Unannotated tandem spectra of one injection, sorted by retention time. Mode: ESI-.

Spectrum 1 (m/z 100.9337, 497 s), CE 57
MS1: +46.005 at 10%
m/z | Relative
:--- | :---
100.946 | 6
100.934 | 12
100.926 | 49
99.926 | 1000
99.903 | 7

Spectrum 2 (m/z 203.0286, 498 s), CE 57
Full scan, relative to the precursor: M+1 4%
m/z | Relative
:--- | :---
203.028 | 60
159.003 | 27
118.051 | 127
117.928 | 43
116.929 | 24
115.920 | 39
100.926 | 26
99.926 | 134
74.025 | 30
61.988 | 1000

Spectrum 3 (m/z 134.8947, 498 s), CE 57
m/z | Relative
:--- | :---
134.895 | 1000
118.433 | 21
99.926 | 232
75.796 | 21
67.564 | 18

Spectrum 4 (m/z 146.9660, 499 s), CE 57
m/z | Relative
:--- | :---
123.946 | 25
102.949 | 33
61.988 | 1000

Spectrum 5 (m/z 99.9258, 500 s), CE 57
m/z | Relative
:--- | :---
99.926 | 1000
99.905 | 10

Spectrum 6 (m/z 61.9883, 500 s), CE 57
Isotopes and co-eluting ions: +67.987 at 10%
m/z | Relative
:--- | :---
61.988 | 1000

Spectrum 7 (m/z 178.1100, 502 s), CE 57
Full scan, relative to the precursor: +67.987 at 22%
m/z | Relative
:--- | :---
178.110 | 223
136.099 | 1000
133.117 | 108
118.051 | 38
116.090 | 34
99.926 | 391
89.887 | 33
83.984 | 37
58.030 | 33

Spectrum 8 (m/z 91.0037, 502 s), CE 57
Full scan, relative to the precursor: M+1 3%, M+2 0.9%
m/z | Relative
:--- | :---
89.382 | 927
75.096 | 1000

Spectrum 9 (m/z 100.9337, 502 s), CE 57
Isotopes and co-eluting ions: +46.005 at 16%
m/z | Relative
:--- | :---
100.946 | 8
100.934 | 10
100.926 | 52
99.947 | 9
99.926 | 1000

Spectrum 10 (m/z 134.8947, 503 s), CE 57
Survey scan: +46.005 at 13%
m/z | Relative
:--- | :---
134.895 | 1000
100.926 | 16
99.926 | 197

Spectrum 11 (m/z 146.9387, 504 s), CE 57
m/z | Relative
:--- | :---
123.946 | 35
102.949 | 24
61.988 | 1000

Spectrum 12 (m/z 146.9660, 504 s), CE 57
m/z | Relative
:--- | :---
123.946 | 20
102.949 | 28
61.988 | 1000

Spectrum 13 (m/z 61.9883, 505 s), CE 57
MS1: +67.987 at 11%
m/z | Relative
:--- | :---
61.988 | 1000

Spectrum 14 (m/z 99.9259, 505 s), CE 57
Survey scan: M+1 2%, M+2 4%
m/z | Relative
:--- | :---
99.926 | 1000
97.882 | 9

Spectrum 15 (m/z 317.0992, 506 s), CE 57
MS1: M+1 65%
m/z | Relative
:--- | :---
317.099 | 563
299.088 | 229
248.924 | 47
221.843 | 49
188.057 | 56
170.045 | 42
146.046 | 472
128.035 | 1000
127.051 | 46
112.986 | 59
102.056 | 358
99.926 | 104
87.076 | 35
84.046 | 53
61.988 | 55

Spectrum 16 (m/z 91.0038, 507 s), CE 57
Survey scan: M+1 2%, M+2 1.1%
m/z | Relative
:--- | :---
59.181 | 1000

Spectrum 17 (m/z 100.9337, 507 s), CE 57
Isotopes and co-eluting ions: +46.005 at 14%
m/z | Relative
:--- | :---
100.946 | 7
100.934 | 9
100.926 | 54
99.926 | 1000
99.904 | 6

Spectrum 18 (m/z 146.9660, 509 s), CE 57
m/z | Relative
:--- | :---
123.946 | 26
102.949 | 31
61.988 | 1000

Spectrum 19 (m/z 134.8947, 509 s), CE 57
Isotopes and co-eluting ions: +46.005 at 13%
m/z | Relative
:--- | :---
134.895 | 1000
131.080 | 12
99.926 | 188
52.990 | 12

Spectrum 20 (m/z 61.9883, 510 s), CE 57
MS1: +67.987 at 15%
m/z | Relative
:--- | :---
61.988 | 1000

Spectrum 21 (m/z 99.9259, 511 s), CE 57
m/z | Relative
:--- | :---
99.926 | 1000
95.985 | 9
89.868 | 9
50.061 | 10

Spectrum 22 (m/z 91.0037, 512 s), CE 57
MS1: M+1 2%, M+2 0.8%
m/z | Relative
:--- | :---
74.961 | 910
54.328 | 1000
53.005 | 934

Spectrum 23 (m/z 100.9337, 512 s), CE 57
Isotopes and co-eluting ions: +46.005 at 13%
m/z | Relative
:--- | :---
100.946 | 7
100.933 | 10
100.926 | 63
99.946 | 13
99.926 | 1000

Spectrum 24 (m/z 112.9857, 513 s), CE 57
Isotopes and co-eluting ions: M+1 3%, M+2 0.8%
m/z | Relative
:--- | :---
112.985 | 29
68.996 | 1000

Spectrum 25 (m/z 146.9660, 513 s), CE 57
m/z | Relative
:--- | :---
123.947 | 30
102.949 | 26
87.925 | 21
61.988 | 1000

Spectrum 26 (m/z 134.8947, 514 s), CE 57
m/z | Relative
:--- | :---
134.895 | 1000
99.926 | 146
75.009 | 143
72.993 | 26

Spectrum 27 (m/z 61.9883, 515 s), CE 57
m/z | Relative
:--- | :---
61.988 | 1000

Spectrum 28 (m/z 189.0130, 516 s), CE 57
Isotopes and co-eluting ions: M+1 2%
m/z | Relative
:--- | :---
189.013 | 33
116.920 | 34
104.035 | 138
101.924 | 35
100.926 | 107
99.926 | 36
74.025 | 21
61.988 | 1000

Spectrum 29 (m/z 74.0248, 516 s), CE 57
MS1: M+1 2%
m/z | Relative
:--- | :---
74.025 | 1000

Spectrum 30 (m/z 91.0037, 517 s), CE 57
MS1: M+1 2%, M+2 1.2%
m/z | Relative
:--- | :---
82.517 | 938
51.081 | 1000

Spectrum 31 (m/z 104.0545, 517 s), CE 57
m/z | Relative
:--- | :---
74.025 | 1000
72.009 | 748

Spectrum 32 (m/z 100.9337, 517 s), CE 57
m/z | Relative
:--- | :---
100.933 | 1000
83.088 | 493
71.921 | 390

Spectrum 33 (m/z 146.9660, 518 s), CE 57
m/z | Relative
:--- | :---
123.946 | 26
102.949 | 24
61.988 | 1000

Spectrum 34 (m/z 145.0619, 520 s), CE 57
m/z | Relative
:--- | :---
127.052 | 25
116.928 | 41
116.921 | 84
115.921 | 1000
99.926 | 147

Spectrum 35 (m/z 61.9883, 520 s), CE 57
m/z | Relative
:--- | :---
61.988 | 1000

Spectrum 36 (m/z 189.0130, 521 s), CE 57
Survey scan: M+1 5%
m/z | Relative
:--- | :---
189.013 | 41
160.894 | 20
144.898 | 22
117.929 | 25
116.921 | 56
115.921 | 29
104.035 | 139
101.925 | 32
100.926 | 139
99.926 | 52
61.988 | 1000

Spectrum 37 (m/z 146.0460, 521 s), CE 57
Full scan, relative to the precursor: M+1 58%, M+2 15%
m/z | Relative
:--- | :---
146.046 | 225
129.039 | 101
128.035 | 389
123.946 | 21
116.921 | 61
103.059 | 206
102.949 | 22
102.056 | 1000
61.988 | 943

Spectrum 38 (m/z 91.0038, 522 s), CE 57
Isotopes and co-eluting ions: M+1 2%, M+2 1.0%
m/z | Relative
:--- | :---
83.971 | 684
74.434 | 731
72.750 | 670
61.464 | 1000
55.946 | 667
54.135 | 718

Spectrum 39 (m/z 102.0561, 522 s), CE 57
m/z | Relative
:--- | :---
102.056 | 820
99.926 | 1000
79.969 | 108

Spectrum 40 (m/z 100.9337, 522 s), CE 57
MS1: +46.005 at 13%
m/z | Relative
:--- | :---
100.946 | 8
100.933 | 11
100.926 | 50
99.926 | 1000
99.905 | 16

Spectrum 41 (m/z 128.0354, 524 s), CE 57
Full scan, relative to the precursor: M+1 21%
m/z | Relative
:--- | :---
128.035 | 1000
82.030 | 34
72.507 | 17
72.167 | 18
50.485 | 18

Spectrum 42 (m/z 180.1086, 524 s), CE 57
m/z | Relative
:--- | :---
136.099 | 1000

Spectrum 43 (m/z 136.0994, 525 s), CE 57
m/z | Relative
:--- | :---
136.099 | 1000
119.073 | 9
118.089 | 9
104.125 | 6
93.046 | 6
87.075 | 7
62.079 | 5

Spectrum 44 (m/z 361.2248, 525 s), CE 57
m/z | Relative
:--- | :---
180.109 | 583
136.099 | 1000

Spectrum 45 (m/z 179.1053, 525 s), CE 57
m/z | Relative
:--- | :---
136.099 | 1000
135.096 | 80

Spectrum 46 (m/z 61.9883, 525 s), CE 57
m/z | Relative
:--- | :---
61.988 | 1000

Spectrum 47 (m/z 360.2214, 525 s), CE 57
m/z | Relative
:--- | :---
180.109 | 404
179.105 | 402
136.099 | 1000
135.096 | 153

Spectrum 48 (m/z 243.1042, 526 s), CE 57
m/z | Relative
:--- | :---
218.111 | 46
61.988 | 1000
58.064 | 28
54.962 | 20

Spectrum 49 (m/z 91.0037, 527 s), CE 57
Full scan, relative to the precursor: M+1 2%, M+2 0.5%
m/z | Relative
:--- | :---
51.465 | 1000

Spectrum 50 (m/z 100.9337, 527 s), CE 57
m/z | Relative
:--- | :---
100.933 | 12
100.926 | 34
99.946 | 11
99.926 | 1000

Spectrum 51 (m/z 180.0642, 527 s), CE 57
m/z | Relative
:--- | :---
136.099 | 1000

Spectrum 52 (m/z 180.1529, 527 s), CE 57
m/z | Relative
:--- | :---
136.099 | 1000

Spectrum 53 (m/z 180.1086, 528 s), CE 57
m/z | Relative
:--- | :---
180.108 | 22
136.099 | 1000

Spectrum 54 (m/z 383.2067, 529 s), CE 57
m/z | Relative
:--- | :---
383.207 | 31
339.197 | 44
180.109 | 666
136.099 | 1000

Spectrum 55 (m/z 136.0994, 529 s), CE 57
m/z | Relative
:--- | :---
136.099 | 1000
87.075 | 21
57.088 | 13

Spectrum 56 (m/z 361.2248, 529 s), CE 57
m/z | Relative
:--- | :---
180.109 | 817
136.099 | 1000

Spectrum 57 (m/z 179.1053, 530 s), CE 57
m/z | Relative
:--- | :---
136.099 | 1000
135.096 | 81

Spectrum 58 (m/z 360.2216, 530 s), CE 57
m/z | Relative
:--- | :---
247.081 | 21
215.965 | 20
180.109 | 431
179.105 | 454
146.187 | 20
136.099 | 1000
135.096 | 146
104.902 | 20

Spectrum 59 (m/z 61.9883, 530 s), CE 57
m/z | Relative
:--- | :---
61.988 | 1000

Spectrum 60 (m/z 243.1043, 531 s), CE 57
m/z | Relative
:--- | :---
175.093 | 22
131.082 | 24
61.988 | 1000

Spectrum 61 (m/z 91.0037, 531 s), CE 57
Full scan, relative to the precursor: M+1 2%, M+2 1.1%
m/z | Relative
:--- | :---
77.923 | 756
62.604 | 1000
62.205 | 939
56.427 | 787

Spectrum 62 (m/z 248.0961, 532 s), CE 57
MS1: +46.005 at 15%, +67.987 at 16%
m/z | Relative
:--- | :---
248.097 | 32
204.087 | 32
180.109 | 514
136.099 | 1000
99.926 | 48

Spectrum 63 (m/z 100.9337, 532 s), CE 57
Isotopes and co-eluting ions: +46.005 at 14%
m/z | Relative
:--- | :---
100.933 | 9
100.926 | 59
99.926 | 1000
99.905 | 14

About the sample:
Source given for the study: Eggerthella lenta
Acquired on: Thermo Q Exactive HF hybrid Orbitrap
This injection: material: Bacterial culture supernatant; time point: TP3; chromatography: HILIC; ACQUITY UPLC BEH Amide (150 x 2.1mm,1.7um); time: 44; arg group: HR
Project: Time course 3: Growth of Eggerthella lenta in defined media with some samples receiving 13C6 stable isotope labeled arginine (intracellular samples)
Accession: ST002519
